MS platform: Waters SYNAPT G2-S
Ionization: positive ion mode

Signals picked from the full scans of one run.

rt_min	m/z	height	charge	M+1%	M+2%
0.14	848.5327	3.9e3	-	-	-
0.17	264.9008	2.5e3	-	-	-
0.29	760.5831	8.1e4	1	47	-
0.29	775.4229	6.7e4	-	-	-
0.29	782.5657	5.9e4	1	72	-
0.29	723.7958	5.0e4	-	-	-
0.29	723.8613	4.8e4	-	-	-
0.29	775.4936	4.8e4	-	-	-
0.29	834.9919	4.6e4	-	-	-
0.29	786.5961	4.6e4	1	62	-
0.29	775.3496	4.6e4	-	-	-
0.29	775.5669	4.4e4	-	-	-
0.29	835.0731	4.0e4	-	-	-
0.29	723.9290	4.0e4	-	-	-
0.29	835.2207	3.6e4	-	-	-
0.29	776.9187	3.5e4	-	-	-
0.29	775.2074	3.5e4	2	78	-
0.29	808.5769	3.3e4	-	-	-
0.29	832.4160	3.3e4	-	-	-
0.29	832.4821	3.2e4	-	-	-
0.29	896.2918	2.7e4	-	-	-
0.29	777.1221	2.6e4	-	-	-
0.29	820.4752	2.5e4	-	-	-
0.29	950.3980	2.2e4	-	-	-
0.29	896.3670	1.8e4	-	-	-
0.29	769.1465	1.7e4	-	-	-
0.29	994.3103	1.6e4	-	-	-
0.31	709.9317	1.0e5	-	-	-
0.31	828.0869	9.5e4	2	52	-
0.31	710.0754	8.7e4	-	-	-
0.31	827.9194	7.6e4	3	112	-
0.31	710.2180	7.4e4	-	-	-
0.31	828.4203	7.1e4	-	-	-
0.31	709.7882	6.3e4	-	-	-
0.31	308.0902	4.5e4	-	-	-
0.31	710.3624	4.2e4	-	-	-
0.31	827.7497	3.7e4	-	-	-
0.31	792.2430	3.7e4	-	-	-
0.31	621.4420	3.2e4	-	-	-
0.31	993.5021	3.2e4	-	-	-
0.31	832.3425	3.2e4	-	-	-
0.31	709.6467	3.2e4	-	-	-
0.31	792.0766	3.2e4	-	-	-
0.31	710.5038	3.1e4	-	-	-
0.31	621.3164	3.1e4	-	-	-
0.31	621.1917	2.6e4	-	-	-
0.31	732.5473	2.6e4	-	-	-
0.31	918.3943	2.2e4	-	-	-
0.31	754.5348	1.7e4	-	-	-
0.38	632.5902	3.2e4	-	-	-
0.38	786.4361	2.0e4	-	-	-
0.38	576.6298	1.8e4	-	-	-
0.38	746.5111	1.8e4	-	-	-
0.38	980.3404	1.6e4	-	-	-
0.38	732.5130	1.6e4	-	-	-
0.38	710.5252	1.5e4	-	-	-
0.38	752.5016	1.2e4	-	-	-
0.38	496.6847	1.2e4	-	-	-
0.38	646.5666	1.2e4	-	-	-
0.38	588.6080	1.1e4	-	-	-
0.38	968.3496	1.1e4	-	-	-
0.38	794.4189	1.1e4	-	-	-
0.38	650.5636	1.1e4	-	-	-
0.38	418.7453	9.3e3	-	-	-
0.38	802.4075	9.1e3	-	-	-
0.38	958.3188	8.9e3	-	-	-
0.38	720.4915	8.6e3	-	-	-
0.38	544.6168	8.3e3	-	-	-
0.38	510.7090	7.2e3	-	-	-
0.38	626.5369	5.6e3	-	-	-
0.38	612.5610	5.2e3	-	-	-
0.40	80.9482	1.3e5	-	-	-
0.40	256.8205	1.0e5	-	-	-
0.40	254.8236	7.9e4	-	-	-
0.40	196.8651	5.8e4	-	-	-
0.40	198.8621	5.6e4	-	-	-
0.40	258.8176	4.8e4	-	-	-
0.40	430.6962	4.2e4	-	-	-
0.40	96.9220	4.2e4	-	-	-
0.40	82.9451	4.2e4	-	-	-
0.40	206.8939	3.9e4	-	-	-
0.40	432.6932	3.8e4	-	-	-
0.40	782.4416	3.8e4	-	-	-
0.40	780.4446	3.3e4	-	-	-
0.40	372.7377	3.2e4	-	-	-
0.40	490.6519	3.1e4	-	-	-
0.40	784.4386	3.1e4	-	-	-
0.40	690.5489	2.8e4	-	-	-
0.40	488.6550	2.8e4	-	-	-
0.40	748.5060	2.7e4	-	-	-
0.40	606.5690	2.6e4	-	-	-
0.40	790.4733	2.6e4	-	-	-
0.40	792.4705	2.6e4	-	-	-
0.40	548.6108	2.5e4	-	-	-
0.40	374.7347	2.4e4	-	-	-
0.40	608.5659	2.3e4	-	-	-
0.40	498.6828	2.2e4	-	-	-
0.40	558.6385	2.2e4	-	-	-
0.40	442.7217	2.2e4	-	-	-
0.40	500.6804	2.1e4	-	-	-
0.40	314.7792	2.1e4	-	-	-
0.40	434.6905	2.1e4	-	-	-
0.40	794.4676	2.0e4	-	-	-
0.40	492.6491	2.0e4	-	-	-
0.40	778.4482	1.9e4	-	-	-
0.40	546.6138	1.9e4	-	-	-
0.40	604.5716	1.9e4	-	-	-
0.40	614.5996	1.9e4	-	-	-
0.40	798.4161	1.9e4	-	-	-
0.40	750.5038	1.9e4	-	-	-
0.40	428.6993	1.9e4	-	-	-
0.40	550.6084	1.9e4	-	-	-
0.40	808.4471	1.9e4	-	-	-
0.40	200.8592	1.8e4	-	-	-
0.40	264.8523	1.8e4	-	-	-
0.40	674.5559	1.7e4	-	-	-
0.40	800.4125	1.7e4	-	-	-
0.40	380.7689	1.7e4	-	-	-
0.40	866.4227	1.7e4	-	-	-
0.40	664.5281	1.7e4	-	-	-
0.40	796.4185	1.7e4	-	-	-
0.40	666.5255	1.6e4	-	-	-
0.40	98.9193	1.6e4	-	-	-
0.40	384.7633	1.6e4	-	-	-
0.40	924.3837	1.6e4	-	-	-
0.40	370.7405	1.6e4	-	-	-
0.40	734.5124	1.6e4	-	-	-
0.40	788.4757	1.6e4	-	-	-
0.40	800.5019	1.5e4	-	-	-
0.40	676.5536	1.4e4	-	-	-
0.40	316.7763	1.4e4	-	-	-
0.40	140.9037	1.4e4	-	-	-
0.40	862.4349	1.4e4	-	-	-
0.40	672.5587	1.4e4	-	-	-
0.40	610.5642	1.3e4	-	-	-
0.40	730.5159	1.3e4	-	-	-
0.40	796.4623	1.3e4	-	-	-
0.40	312.7823	1.3e4	-	-	-
0.40	566.6700	1.3e4	-	-	-
0.40	706.5205	1.3e4	-	-	-
0.40	724.4851	1.2e4	-	-	-
0.40	376.7319	1.2e4	-	-	-
0.40	662.5317	1.1e4	-	-	-
0.40	764.4814	1.1e4	-	-	-
0.40	446.6698	1.1e4	-	-	-
0.40	722.4886	1.1e4	-	-	-
0.40	486.6580	1.1e4	-	-	-
0.40	448.6669	1.1e4	-	-	-
0.40	622.5430	1.0e4	-	-	-
0.40	654.5738	1.0e4	-	-	-
0.40	260.8148	1.0e4	-	-	-
0.40	768.4827	1.0e4	-	-	-
0.40	506.6255	1.0e4	-	-	-
0.40	624.6284	9.9e3	-	-	-
0.40	324.8078	9.4e3	-	-	-
0.40	612.6013	8.9e3	-	-	-
0.40	564.5840	8.8e3	-	-	-
0.40	388.7114	8.8e3	-	-	-
0.40	624.5400	8.6e3	-	-	-
0.40	444.7195	8.6e3	-	-	-
0.40	620.5917	8.4e3	-	-	-
0.40	552.6047	8.3e3	-	-	-
0.40	504.6282	8.1e3	-	-	-
0.40	222.8681	8.1e3	-	-	-
0.40	620.5462	8.1e3	-	-	-
0.40	274.7917	7.8e3	-	-	-
0.40	494.6459	7.8e3	-	-	-
0.40	956.3243	7.6e3	-	-	-
0.40	728.5159	7.5e3	-	-	-
0.40	566.5818	7.3e3	-	-	-
0.40	436.6868	7.2e3	-	-	-
0.40	390.7087	7.2e3	-	-	-
0.40	562.5871	7.1e3	-	-	-
0.40	508.6229	7.0e3	-	-	-
0.40	450.7531	6.9e3	-	-	-
0.40	562.6342	6.8e3	-	-	-
0.40	450.6642	6.7e3	-	-	-
0.40	602.5767	6.6e3	-	-	-
0.40	682.4982	6.5e3	-	-	-
0.40	224.8653	6.2e3	-	-	-
0.40	680.5012	6.1e3	-	-	-
0.40	978.3304	5.9e3	-	-	-
0.40	386.7143	4.3e3	-	-	-
0.41	104.1073	6.6e4	1	7	-
0.41	440.7247	2.7e4	-	-	-
0.41	382.7663	2.6e4	-	-	-
0.41	112.8959	2.4e4	-	-	-
0.41	616.5975	2.3e4	-	-	-
0.41	556.6411	2.3e4	-	-	-
0.41	634.5874	2.2e4	-	-	-
0.41	138.9067	2.1e4	-	-	-
0.41	296.0656	2.0e4	-	-	-
0.41	618.5944	1.7e4	-	-	-
0.41	156.0423	1.5e4	-	-	-
0.41	272.7945	1.5e4	-	-	-
0.41	560.6362	1.4e4	-	-	-
0.41	438.7273	1.4e4	-	-	-
0.41	922.3872	1.3e4	-	-	-
0.41	502.6775	1.3e4	-	-	-
0.41	868.4200	1.2e4	-	-	-
0.41	114.8934	1.2e4	-	-	-
0.41	568.6675	1.2e4	-	-	-
0.41	270.7974	1.1e4	-	-	-
0.41	532.6459	1.1e4	-	-	-
0.41	986.3378	1.0e4	-	-	-
0.41	684.5834	1.0e4	-	-	-
0.41	626.6254	1.0e4	-	-	-
0.41	798.5038	1.0e4	-	-	-
0.41	668.5230	9.5e3	-	-	-
0.41	840.4484	9.1e3	-	-	-
0.41	682.5870	8.8e3	-	-	-
0.41	942.3517	8.6e3	-	-	-
0.41	398.7397	8.0e3	-	-	-
0.41	898.3739	5.8e3	-	-	-
0.41	386.7610	5.6e3	-	-	-
0.41	268.8464	5.3e3	-	-	-
0.43	574.6324	3.2e4	-	-	-
0.43	208.8907	2.6e4	-	-	-
0.43	216.9225	2.5e4	-	-	-
0.43	692.5463	2.2e4	-	-	-
0.43	266.8493	1.6e4	-	-	-
0.43	984.3360	1.6e4	-	-	-
0.43	926.3800	1.2e4	-	-	-
0.43	742.5439	1.1e4	-	-	-
0.43	766.4789	1.1e4	-	-	-
0.43	392.7951	9.9e3	-	-	-
0.43	508.7120	9.8e3	-	-	-
0.43	882.3997	9.5e3	-	-	-
0.43	804.4481	9.1e3	-	-	-
0.43	992.3656	8.2e3	-	-	-
0.43	630.5720	8.0e3	-	-	-
0.43	758.5184	7.9e3	-	-	-
0.43	322.8106	7.8e3	-	-	-
0.43	770.4787	7.8e3	-	-	-
0.43	90.9769	7.5e3	-	-	-
0.43	954.3208	7.0e3	-	-	-
0.43	710.5420	6.9e3	-	-	-
0.43	576.6116	6.6e3	-	-	-
0.43	232.8971	6.3e3	-	-	-
0.43	154.0976	6.3e3	-	-	-
0.43	506.7153	5.7e3	-	-	-
0.43	452.7507	5.5e3	-	-	-
0.43	810.5316	5.4e3	-	-	-
0.43	394.7918	5.3e3	-	-	-
0.45	572.6359	3.2e4	-	-	-
0.45	688.5522	2.2e4	-	-	-
0.45	864.4236	1.6e4	-	-	-
0.45	140.0684	1.5e4	-	-	-
0.45	708.5220	1.3e4	-	-	-
0.45	518.6715	1.2e4	-	-	-
0.45	862.4189	1.2e4	-	-	-
0.45	590.6049	1.1e4	-	-	-
0.45	802.4865	9.8e3	-	-	-
0.45	652.5742	9.8e3	-	-	-
0.45	636.5852	9.6e3	-	-	-
0.45	740.5446	9.3e3	-	-	-
0.45	714.5302	9.2e3	-	-	-
0.45	534.6614	8.1e3	-	-	-
0.45	218.9197	7.9e3	-	-	-
0.45	390.7978	7.5e3	-	-	-
0.45	290.0857	6.8e3	-	-	-
0.45	120.0034	6.3e3	-	-	-
0.45	622.6316	5.9e3	-	-	-
0.45	812.5298	5.9e3	-	-	-
0.45	169.9862	4.8e3	-	-	-
0.47	191.0403	1.1e5	1	8	-
0.47	244.8704	6.9e4	-	-	-
0.47	302.8289	6.4e4	-	-	-
0.47	280.0916	5.8e4	-	-	-
0.47	186.9120	5.7e4	-	-	-
0.47	456.7188	4.7e4	-	-	-
0.47	398.7605	4.2e4	-	-	-
0.47	304.8263	4.2e4	-	-	-
0.47	176.0659	3.4e4	-	-	-
0.47	280.8466	3.4e4	-	-	-
0.47	514.6767	3.3e4	-	-	-
0.47	396.7636	3.1e4	-	-	-
0.47	458.7159	3.0e4	-	-	-
0.47	454.7220	2.8e4	-	-	-
0.47	246.8675	2.3e4	-	-	-
0.47	340.8020	2.1e4	-	-	-
0.47	210.0502	2.1e4	-	-	-
0.47	400.7576	2.1e4	-	-	-
0.47	478.7012	2.0e4	-	-	-
0.47	360.7870	1.9e4	-	-	-
0.47	362.7844	1.8e4	-	-	-
0.47	164.0295	1.8e4	-	-	-
0.47	806.4644	1.7e4	-	-	-
0.47	570.6395	1.6e4	-	-	-
0.47	536.6581	1.5e4	-	-	-
0.47	414.7320	1.4e4	-	-	-
0.47	844.4406	1.4e4	-	-	-
0.47	810.4657	1.4e4	-	-	-
0.47	420.7426	1.2e4	-	-	-
0.47	538.6566	1.1e4	-	-	-
0.47	207.0142	1.1e4	-	-	-
0.47	238.8614	1.0e4	-	-	-
0.47	470.6947	9.9e3	-	-	-
0.47	226.0450	9.8e3	-	-	-
0.47	460.7134	9.7e3	-	-	-
0.47	318.8023	9.7e3	-	-	-
0.47	998.3088	9.6e3	-	-	-
0.47	146.1178	9.0e3	-	-	-
0.47	342.7990	8.1e3	-	-	-
0.47	221.0187	7.5e3	-	-	-
0.47	364.7822	7.0e3	-	-	-
0.47	122.0715	6.8e3	-	-	-
0.47	306.8235	6.8e3	-	-	-
0.47	816.4928	6.5e3	-	-	-
0.47	235.0582	6.2e3	-	-	-
0.47	662.6063	6.1e3	-	-	-
0.47	552.6328	6.0e3	-	-	-
0.47	113.1158	5.9e3	-	-	-
0.47	160.0344	5.8e3	-	-	-
0.47	194.0222	5.8e3	-	-	-
0.47	249.0611	5.5e3	-	-	-
0.47	160.1332	5.4e3	-	-	-
0.48	203.0525	3.4e5	1	7	-
0.48	162.1125	1.9e5	1	8	-
0.48	307.0434	3.8e4	-	-	-
0.48	222.8886	3.3e4	-	-	-
0.48	214.0061	2.8e4	-	-	-
0.48	338.8052	2.1e4	-	-	-
0.48	271.9645	2.0e4	-	-	-
0.48	472.6906	1.6e4	-	-	-
0.48	476.7040	1.3e4	-	-	-
0.48	264.0816	1.3e4	-	-	-
0.48	530.6480	1.3e4	-	-	-
0.48	224.8856	1.2e4	-	-	-
0.48	412.7353	1.1e4	-	-	-
0.48	474.6885	1.1e4	-	-	-
0.48	660.6119	9.2e3	-	-	-
0.48	150.0139	8.6e3	-	-	-
0.48	260.8452	8.4e3	-	-	-
0.48	416.7308	8.1e3	-	-	-
0.48	292.0725	8.0e3	-	-	-
0.52	242.0997	7.1e4	-	-	-
0.52	204.1228	6.9e4	1	11	-
0.52	180.9040	6.6e4	-	-	-
0.52	422.7870	3.8e4	-	-	-
0.52	175.1190	3.4e4	-	-	-
0.52	482.7427	2.8e4	-	-	-
0.52	480.7455	2.6e4	-	-	-
0.52	146.1653	2.6e4	-	-	-
0.52	374.0364	2.5e4	-	-	-
0.52	268.1037	2.5e4	-	-	-
0.52	540.7008	2.4e4	-	-	-
0.52	598.6590	2.4e4	-	-	-
0.52	218.1384	2.3e4	-	-	-
0.52	206.0553	2.2e4	-	-	-
0.52	656.6176	2.1e4	-	-	-
0.52	714.5768	2.0e4	-	-	-
0.52	538.7038	1.9e4	-	-	-
0.52	232.1541	1.7e4	-	-	-
0.52	658.6150	1.7e4	-	-	-
0.52	352.0544	1.6e4	-	-	-
0.52	596.6623	1.5e4	-	-	-
0.52	192.0242	1.4e4	-	-	-
0.52	169.0584	1.3e4	-	-	-
0.52	245.0865	1.3e4	-	-	-
0.52	159.0280	1.3e4	-	-	-
0.52	948.4105	1.3e4	-	-	-
0.52	151.0477	1.2e4	-	-	-
0.52	267.0585	1.2e4	-	-	-
0.52	823.5965	1.2e4	-	-	-
0.52	542.6985	1.2e4	-	-	-
0.52	400.1140	1.1e4	-	-	-
0.52	654.6216	1.1e4	-	-	-
0.52	484.7406	1.1e4	-	-	-
0.52	732.5458	9.9e3	-	-	-
0.52	752.4920	9.8e3	-	-	-
0.52	175.0449	9.7e3	-	-	-
0.54	112.1123	7.4e4	-	-	-
0.54	132.0770	6.3e4	-	-	-
0.54	330.0725	4.9e4	-	-	-
0.54	258.1098	3.8e4	-	-	-
0.54	120.0809	1.8e4	-	-	-
0.54	296.8166	1.6e4	-	-	-
0.54	130.1421	1.4e4	-	-	-
0.54	713.0728	1.4e4	-	-	-
0.54	856.5153	1.3e4	-	-	-
0.54	713.2168	1.2e4	-	-	-
0.54	298.8138	1.1e4	-	-	-
0.54	157.0347	1.1e4	-	-	-
0.54	188.0699	1.1e4	-	-	-
0.54	564.7274	1.0e4	-	-	-
0.54	90.0552	9.5e3	-	-	-
0.54	624.6833	9.4e3	-	-	-
0.54	974.4380	9.2e3	-	-	-
0.54	333.9646	8.9e3	-	-	-
0.54	322.8441	8.9e3	-	-	-
0.54	870.4145	8.9e3	-	-	-
0.54	556.6749	8.3e3	-	-	-
0.54	498.7163	8.3e3	-	-	-
0.54	496.7192	7.4e3	-	-	-
0.55	184.0732	6.0e4	-	-	-
0.55	130.0501	2.9e4	-	-	-
0.55	173.0121	2.0e4	-	-	-
0.55	716.5730	1.9e4	-	-	-
0.55	791.9088	1.8e4	3	107	-
